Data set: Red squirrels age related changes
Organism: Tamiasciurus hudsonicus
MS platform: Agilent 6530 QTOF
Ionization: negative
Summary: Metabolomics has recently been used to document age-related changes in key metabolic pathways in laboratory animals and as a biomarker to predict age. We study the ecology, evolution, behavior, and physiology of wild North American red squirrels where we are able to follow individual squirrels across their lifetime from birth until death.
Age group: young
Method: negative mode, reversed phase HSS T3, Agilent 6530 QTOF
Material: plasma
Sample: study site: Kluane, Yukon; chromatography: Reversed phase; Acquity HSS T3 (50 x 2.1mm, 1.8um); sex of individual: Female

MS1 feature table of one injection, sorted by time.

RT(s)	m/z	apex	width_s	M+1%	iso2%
1545	904.546	1.4e3	11	-	-
1546	882.620	2.8e3	9	-	-
1546	847.463	1.5e3	4	61	50
1546	811.486	1.1e3	4	-	-
1546	828.486	4.4e3	4	56	-
1546	812.530	1.4e3	5	47	-
1547	947.708	1.7e3	34	-	-
1547	830.582	1.5e3	3	-	-
1548	864.540	2.2e3	7	-	-
1548	859.538	2.9e3	19	49	-
1549	786.519	2.1e3	5	53	-
1549	164.923	1.5e3	6	-	-
1549	806.604	1.5e3	6	-	-
1549	948.710	1.1e3	19	-	-
1549	845.631	2.6e3	6	-	-
1549	891.568	1.5e3	18	-	-
1550	958.741	1.4e3	30	44	-
1550	923.646	2.9e3	5	68	-
1550	968.580	2.9e3	16	56	-
1550	805.638	1.5e3	6	-	-
1550	958.551	1.2e3	13	66	66
1550	941.603	1.2e3	6	81	-
1550	913.620	1.2e3	5	-	-
1552	830.594	2.6e3	23	-	-
1552	164.919	1.8e3	8	-	-
1552	866.625	1.2e3	3	-	-
1552	778.575	5.6e3	5	56	20
1552	846.589	1.8e3	5	65	-
1555	568.344	4.7e3	6	52	14
1555	533.291	1.2e3	7	28	58
1555	558.315	1.1e3	5	48	41
1555	431.365	1.6e3	5	-	-
1556	817.640	4.8e3	6	53	17
1556	776.560	1.7e3	5	48	-
1556	834.591	1.4e3	4	-	-
1556	102.943	2.2e3	5	-	-
1556	885.619	1.8e3	7	-	-
1556	870.628	1.3e3	10	68	-
1556	807.613	1.1e3	6	-	-
1557	102.954	2.2e3	8	-	-
